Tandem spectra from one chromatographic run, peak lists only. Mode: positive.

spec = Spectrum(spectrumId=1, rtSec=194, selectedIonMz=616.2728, peaks={140.1090: 31, 168.1033: 54, 208.0911: 24, 230.0059: 28, 334.1762: 30, 601.7728: 27, 613.3087: 100, 613.8098: 69, 614.2707: 51, 614.3124: 42})

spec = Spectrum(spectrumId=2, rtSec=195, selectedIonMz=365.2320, peaks={109.0993: 17, 136.9925: 11, 174.0227: 9, 249.2049: 9, 305.0176: 10, 316.7898: 9, 347.8167: 9, 352.1539: 9, 363.2159: 28, 365.2301: 100})

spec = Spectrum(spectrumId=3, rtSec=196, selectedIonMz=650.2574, peaks={378.2697: 15, 548.6930: 16, 549.1962: 17, 556.7003: 65, 557.1991: 26, 557.6995: 34, 558.1981: 27, 558.7134: 23, 647.2787: 15, 650.2538: 100})

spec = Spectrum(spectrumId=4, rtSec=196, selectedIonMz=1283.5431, peaks={425.1769: 9, 431.2469: 10, 556.6901: 11, 649.7581: 9, 690.1776: 9, 850.4000: 10, 1096.4491: 17, 1099.4229: 12, 1281.5343: 64, 1283.5403: 100})

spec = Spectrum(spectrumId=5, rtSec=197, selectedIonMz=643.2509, peaks={168.1028: 58, 228.0019: 21, 230.0022: 17, 282.2036: 17, 632.2700: 94, 632.7682: 60, 633.2687: 100, 633.7684: 52, 634.2716: 27, 634.7629: 19})

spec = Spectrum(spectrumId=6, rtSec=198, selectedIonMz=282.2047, peaks={101.0036: 18, 149.1002: 8, 162.9731: 7, 200.0815: 7, 203.1042: 100, 204.1064: 22, 218.8942: 7, 220.1119: 7, 229.1067: 10, 282.2019: 34})

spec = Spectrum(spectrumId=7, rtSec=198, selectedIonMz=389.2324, peaks={150.1323: 10, 170.0345: 10, 200.1152: 10, 218.1058: 10, 245.1477: 12, 250.1610: 10, 363.1624: 12, 373.2033: 10, 387.1759: 10, 389.2285: 100})

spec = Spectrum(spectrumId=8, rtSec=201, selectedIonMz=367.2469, peaks={105.0673: 5, 119.0856: 7, 147.0868: 5, 151.1142: 6, 220.1021: 5, 317.2082: 7, 348.1418: 5, 365.1956: 14, 365.2299: 23, 367.2472: 100})

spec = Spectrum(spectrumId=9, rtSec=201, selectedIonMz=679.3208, peaks={140.1081: 18, 305.9149: 13, 425.1675: 28, 426.1732: 14, 537.2459: 13, 671.2309: 16, 672.7258: 18, 677.3228: 14, 677.3611: 16, 679.3152: 100})

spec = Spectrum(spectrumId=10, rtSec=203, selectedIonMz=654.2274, peaks={123.0950: 50, 140.1064: 52, 278.2147: 53, 418.3069: 45, 557.1316: 46, 629.3445: 51, 640.3203: 50, 650.2617: 100, 652.2622: 55, 652.3287: 49})

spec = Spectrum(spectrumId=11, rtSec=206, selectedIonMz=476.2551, peaks={145.9097: 10, 183.1572: 10, 219.1090: 10, 244.1298: 24, 381.1648: 12, 397.1719: 11, 400.2231: 10, 413.7524: 11, 458.2136: 11, 476.2519: 100})

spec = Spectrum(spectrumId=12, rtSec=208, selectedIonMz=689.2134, peaks={389.2192: 15, 595.6573: 22, 596.1567: 18, 596.6648: 40, 597.1594: 21, 597.6544: 45, 680.7064: 18, 681.7219: 17, 685.2330: 17, 689.2075: 100})

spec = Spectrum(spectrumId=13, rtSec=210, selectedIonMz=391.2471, peaks={109.1013: 7, 192.0259: 6, 283.0652: 6, 311.0704: 7, 324.8954: 6, 355.1664: 6, 358.2485: 7, 365.1554: 6, 389.2306: 51, 391.2456: 100})

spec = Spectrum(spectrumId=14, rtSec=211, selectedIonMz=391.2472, peaks={147.0806: 5, 225.0912: 4, 308.1505: 4, 311.1130: 4, 326.1454: 4, 353.1596: 5, 367.8422: 4, 388.2866: 5, 389.2294: 41, 391.2449: 100})

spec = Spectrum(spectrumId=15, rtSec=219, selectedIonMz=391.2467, peaks={101.9795: 4, 167.0282: 5, 281.0870: 5, 311.2148: 6, 333.8921: 4, 371.1581: 8, 371.6510: 8, 373.2243: 6, 389.2252: 16, 391.2449: 100})

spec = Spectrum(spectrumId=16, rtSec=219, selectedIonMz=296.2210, peaks={142.0772: 9, 158.9612: 9, 185.0990: 10, 205.1919: 9, 216.9808: 11, 223.1695: 10, 241.1843: 10, 247.1517: 9, 262.1360: 15, 296.2202: 100})

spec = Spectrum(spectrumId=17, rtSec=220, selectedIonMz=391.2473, peaks={103.0514: 6, 149.0468: 7, 156.0192: 6, 341.1531: 7, 341.6537: 6, 345.1682: 6, 357.1944: 8, 371.1540: 10, 372.1534: 7, 391.2485: 100})

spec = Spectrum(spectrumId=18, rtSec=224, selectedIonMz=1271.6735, peaks={285.1481: 8, 471.2405: 9, 627.3682: 9, 647.3254: 100, 648.3243: 33, 649.3328: 10, 650.8216: 8, 651.2966: 16, 757.2401: 11, 999.1285: 10})

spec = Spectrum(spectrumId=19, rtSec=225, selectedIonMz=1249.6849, peaks={252.2300: 13, 339.2669: 8, 597.3484: 12, 607.3360: 17, 608.3378: 8, 625.3422: 100, 626.3425: 36, 627.3500: 13, 629.3121: 10, 648.3243: 9})

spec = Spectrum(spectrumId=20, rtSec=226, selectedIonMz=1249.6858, peaks={252.2273: 12, 589.3203: 9, 597.3477: 13, 598.1181: 8, 607.3298: 19, 608.3234: 8, 625.3424: 100, 626.3424: 44, 627.3572: 14, 647.3199: 9})

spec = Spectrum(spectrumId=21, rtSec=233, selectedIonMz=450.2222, peaks={239.1326: 43, 307.2282: 27, 307.7268: 22, 326.1986: 36, 344.2095: 16, 372.2084: 100, 373.2124: 21, 376.1706: 15, 388.7171: 23, 390.2141: 26})

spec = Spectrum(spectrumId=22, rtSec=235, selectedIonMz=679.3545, peaks={327.9330: 9, 357.1263: 8, 391.2535: 10, 437.1950: 9, 500.2416: 8, 614.9877: 8, 621.3542: 9, 622.3531: 12, 625.8083: 8, 679.3486: 100})

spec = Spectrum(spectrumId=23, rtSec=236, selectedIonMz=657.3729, peaks={222.2219: 18, 252.2354: 12, 263.1986: 9, 289.1070: 8, 625.3428: 27, 626.3446: 20, 629.3720: 25, 639.3571: 44, 640.3625: 21, 657.3693: 100})

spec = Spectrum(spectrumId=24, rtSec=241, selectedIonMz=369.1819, peaks={268.0274: 7, 333.2035: 8, 348.1615: 26, 348.6617: 27, 357.1677: 100, 357.6694: 32, 358.1770: 8, 358.6613: 7, 366.1716: 9, 369.1826: 6})

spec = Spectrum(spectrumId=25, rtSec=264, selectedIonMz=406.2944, peaks={149.0928: 8, 185.0961: 8, 187.0343: 9, 189.1386: 9, 207.9892: 8, 351.1276: 10, 369.1865: 8, 403.2401: 15, 404.2423: 14, 406.2911: 100})

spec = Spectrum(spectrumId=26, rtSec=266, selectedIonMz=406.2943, peaks={135.0037: 7, 141.0684: 7, 143.0585: 7, 200.1321: 8, 211.0745: 7, 367.2011: 8, 368.1589: 7, 389.1379: 8, 403.2484: 7, 406.2923: 100})

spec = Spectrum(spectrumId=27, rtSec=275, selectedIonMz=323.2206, peaks={66.0353: 8, 153.0922: 11, 158.0665: 8, 186.0883: 10, 211.1552: 8, 242.9953: 9, 266.9520: 10, 293.1410: 9, 302.1637: 9, 323.2192: 100})

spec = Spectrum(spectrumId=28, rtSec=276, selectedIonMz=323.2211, peaks={144.0598: 8, 153.0923: 8, 188.1218: 9, 214.9168: 9, 240.0696: 9, 245.1438: 8, 261.1250: 8, 265.1214: 8, 321.2245: 20, 323.2198: 100})

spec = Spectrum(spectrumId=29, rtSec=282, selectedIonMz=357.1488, peaks={125.0633: 6, 279.1977: 5, 313.1837: 7, 313.2184: 4, 314.1862: 5, 318.2417: 4, 332.1913: 5, 337.1960: 5, 355.1935: 6, 357.1471: 100})

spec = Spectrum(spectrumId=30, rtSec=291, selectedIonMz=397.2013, peaks={179.9743: 7, 265.1960: 8, 269.8767: 8, 357.1464: 100, 358.1473: 34, 359.1397: 13, 395.2135: 7, 395.2661: 8, 395.4106: 16, 397.1986: 29})

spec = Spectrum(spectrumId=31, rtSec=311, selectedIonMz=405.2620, peaks={129.0177: 7, 173.0236: 7, 266.0356: 7, 295.2194: 7, 339.0756: 7, 375.3156: 7, 376.2050: 7, 387.1492: 15, 394.2296: 7, 405.2594: 100})

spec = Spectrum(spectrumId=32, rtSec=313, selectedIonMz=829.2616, peaks={463.1389: 16, 575.1572: 15, 681.2162: 14, 683.2154: 16, 709.2191: 49, 737.2114: 100, 738.2134: 51, 739.2086: 46, 740.2087: 36, 829.2621: 31})

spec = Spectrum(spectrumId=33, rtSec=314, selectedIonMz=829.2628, peaks={682.2276: 12, 709.2203: 24, 711.2151: 21, 712.2087: 12, 737.2094: 100, 738.2120: 59, 739.2046: 49, 740.2032: 24, 741.2178: 14, 829.2531: 24})

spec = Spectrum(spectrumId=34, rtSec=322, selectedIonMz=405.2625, peaks={171.1154: 9, 187.1566: 9, 280.1529: 9, 319.0176: 8, 338.2675: 82, 339.2685: 20, 398.0400: 8, 399.6775: 10, 403.2418: 19, 405.2613: 100})

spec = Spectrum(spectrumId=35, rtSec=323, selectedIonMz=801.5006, peaks={278.2242: 4, 338.2665: 5, 394.2415: 4, 419.2877: 4, 502.1355: 4, 572.8539: 4, 624.2814: 4, 729.8426: 4, 737.7455: 4, 801.4996: 100})

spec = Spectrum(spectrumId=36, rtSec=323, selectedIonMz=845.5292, peaks={210.0893: 10, 328.6580: 9, 339.1599: 16, 572.8063: 9, 664.3910: 9, 678.3648: 10, 770.0092: 10, 800.9966: 9, 816.2305: 9, 845.5253: 100})

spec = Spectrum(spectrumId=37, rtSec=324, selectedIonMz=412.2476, peaks={190.1276: 65, 263.0706: 64, 301.0816: 61, 318.0728: 73, 323.2328: 81, 324.9525: 61, 337.1764: 62, 341.1345: 63, 371.1589: 100, 409.2379: 64})

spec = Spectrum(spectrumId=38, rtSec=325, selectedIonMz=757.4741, peaks={167.1094: 2, 301.1786: 3, 338.2686: 5, 483.1867: 3, 544.3767: 2, 689.4139: 3, 753.5099: 3, 754.5180: 4, 755.4139: 4, 757.4711: 100})

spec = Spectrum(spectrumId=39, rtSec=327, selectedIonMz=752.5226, peaks={121.0611: 30, 133.0613: 32, 166.0922: 30, 298.1848: 31, 357.2171: 30, 359.2171: 37, 403.1106: 29, 537.2219: 31, 663.9453: 43, 752.5209: 100})

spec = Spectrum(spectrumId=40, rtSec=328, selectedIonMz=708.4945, peaks={133.0842: 50, 147.0787: 20, 212.1626: 16, 252.1064: 15, 287.1882: 15, 338.1273: 16, 363.0707: 17, 437.2471: 16, 628.1163: 15, 708.4918: 100})

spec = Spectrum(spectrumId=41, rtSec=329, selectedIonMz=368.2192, peaks={303.2057: 17, 327.1989: 100, 328.2083: 45, 330.2004: 17, 339.7026: 17, 345.2043: 59, 346.2030: 21, 365.1440: 20, 365.2008: 25, 368.2169: 51})

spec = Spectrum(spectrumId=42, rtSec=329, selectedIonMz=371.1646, peaks={213.0477: 6, 214.9166: 5, 215.0816: 5, 251.9358: 5, 281.9244: 6, 323.2222: 5, 327.1934: 6, 328.2073: 7, 346.1963: 8, 371.1620: 100})

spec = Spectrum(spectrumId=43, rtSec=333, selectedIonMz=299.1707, peaks={123.1192: 4, 145.0177: 4, 155.9220: 4, 179.9821: 4, 189.0369: 4, 258.1566: 4, 268.0977: 4, 277.0970: 10, 297.2452: 8, 299.1697: 100})

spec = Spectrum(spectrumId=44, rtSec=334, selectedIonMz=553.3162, peaks={163.0313: 5, 183.0763: 5, 225.0221: 4, 299.6815: 7, 300.1778: 5, 317.0303: 5, 390.0918: 5, 465.2363: 5, 528.5485: 5, 553.3126: 100})

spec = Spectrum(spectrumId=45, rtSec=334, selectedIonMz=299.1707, peaks={137.0623: 8, 161.0654: 8, 163.0363: 7, 171.1337: 7, 189.0809: 7, 212.0641: 8, 233.0679: 17, 240.9861: 12, 257.2481: 9, 299.1680: 100})

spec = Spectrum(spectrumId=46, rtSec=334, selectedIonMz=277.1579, peaks={154.0638: 5, 174.0697: 4, 189.0399: 5, 197.0860: 5, 204.1012: 5, 233.0737: 15, 241.1190: 5, 255.1410: 4, 275.1738: 4, 277.1563: 100})

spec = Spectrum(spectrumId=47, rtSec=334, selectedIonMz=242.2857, peaks={143.0678: 10, 162.9721: 11, 179.0622: 10, 206.1905: 6, 209.0839: 7, 219.0293: 6, 223.1631: 14, 227.0027: 6, 240.2514: 6, 242.2853: 100})

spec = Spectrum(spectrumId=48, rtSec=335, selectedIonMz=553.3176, peaks={140.0324: 4, 190.0453: 4, 217.1043: 4, 233.0699: 5, 299.6756: 5, 371.1612: 5, 442.0916: 4, 507.7296: 4, 509.2868: 7, 553.3148: 100})

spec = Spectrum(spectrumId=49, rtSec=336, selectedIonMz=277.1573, peaks={109.0970: 5, 141.0492: 6, 189.0410: 8, 201.0900: 5, 233.0678: 11, 251.0868: 5, 259.0930: 5, 265.0849: 5, 266.2661: 6, 277.1566: 100})

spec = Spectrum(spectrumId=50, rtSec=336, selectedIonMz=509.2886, peaks={151.0698: 6, 261.1118: 6, 275.9749: 5, 365.1477: 6, 371.1618: 8, 440.1575: 8, 441.1339: 6, 461.1856: 6, 465.2481: 14, 509.2888: 100})

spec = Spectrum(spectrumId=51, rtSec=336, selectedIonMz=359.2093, peaks={100.9949: 47, 115.0908: 68, 170.0159: 61, 240.9767: 52, 249.1071: 56, 250.0377: 51, 318.2041: 48, 320.0812: 63, 334.2993: 52, 357.1430: 100})

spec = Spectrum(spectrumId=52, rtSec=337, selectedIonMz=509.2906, peaks={142.9463: 4, 189.0424: 4, 227.8187: 4, 277.0370: 4, 277.1530: 12, 371.1574: 9, 466.2165: 4, 473.3594: 4, 498.1653: 5, 509.2872: 100})

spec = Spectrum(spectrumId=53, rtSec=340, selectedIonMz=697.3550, peaks={194.9407: 9, 318.0197: 9, 361.2410: 23, 371.1626: 100, 372.1683: 23, 373.1649: 16, 375.2101: 9, 498.9167: 8, 543.2164: 8, 695.4360: 8})

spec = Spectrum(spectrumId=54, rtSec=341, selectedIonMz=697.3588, peaks={133.1003: 16, 361.2327: 20, 371.1616: 100, 372.1656: 29, 373.1629: 18, 389.1606: 8, 461.1773: 8, 565.6844: 9, 615.2154: 9, 676.8109: 9})

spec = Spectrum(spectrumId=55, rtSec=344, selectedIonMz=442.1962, peaks={315.1785: 40, 365.1479: 39, 371.1616: 100, 372.1659: 33, 373.1626: 41, 383.1955: 28, 419.1763: 30, 424.1831: 29, 427.3033: 68, 428.3059: 29})

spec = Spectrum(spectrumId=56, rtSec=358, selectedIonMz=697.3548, peaks={183.1678: 8, 192.9839: 9, 250.1290: 9, 270.2033: 9, 317.1507: 8, 369.2472: 13, 371.1627: 100, 372.1656: 20, 461.1814: 8, 666.3519: 10})

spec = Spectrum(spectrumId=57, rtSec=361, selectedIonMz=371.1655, peaks={185.0303: 3, 314.2903: 2, 324.3182: 2, 327.1960: 10, 328.1994: 2, 329.1986: 2, 345.2126: 3, 347.2071: 2, 354.3348: 2, 371.1639: 100})

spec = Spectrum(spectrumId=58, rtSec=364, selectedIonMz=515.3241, peaks={134.0853: 7, 149.0953: 7, 156.0390: 7, 175.1270: 9, 233.1973: 8, 243.1569: 8, 371.1585: 8, 403.2307: 9, 469.7347: 8, 515.3195: 100})

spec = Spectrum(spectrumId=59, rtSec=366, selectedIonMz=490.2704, peaks={239.2361: 26, 288.9185: 26, 313.2709: 45, 331.2886: 30, 365.1450: 100, 383.1581: 41, 401.1688: 56, 419.1746: 27, 424.1800: 34, 490.2696: 48})

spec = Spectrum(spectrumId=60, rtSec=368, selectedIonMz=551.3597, peaks={121.1004: 7, 186.0871: 9, 199.0954: 10, 200.0993: 7, 216.1114: 8, 466.2941: 7, 521.2556: 10, 522.2468: 8, 549.3328: 15, 551.3558: 100})

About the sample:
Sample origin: Cyanobacteria
MS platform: maXis
Preparation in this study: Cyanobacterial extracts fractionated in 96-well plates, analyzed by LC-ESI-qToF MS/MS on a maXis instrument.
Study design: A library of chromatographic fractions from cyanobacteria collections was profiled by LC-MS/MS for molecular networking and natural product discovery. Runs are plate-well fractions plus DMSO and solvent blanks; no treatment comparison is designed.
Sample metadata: method: LC-ESI-qToF MS/MS, maXis
Title: Cyanobacteria
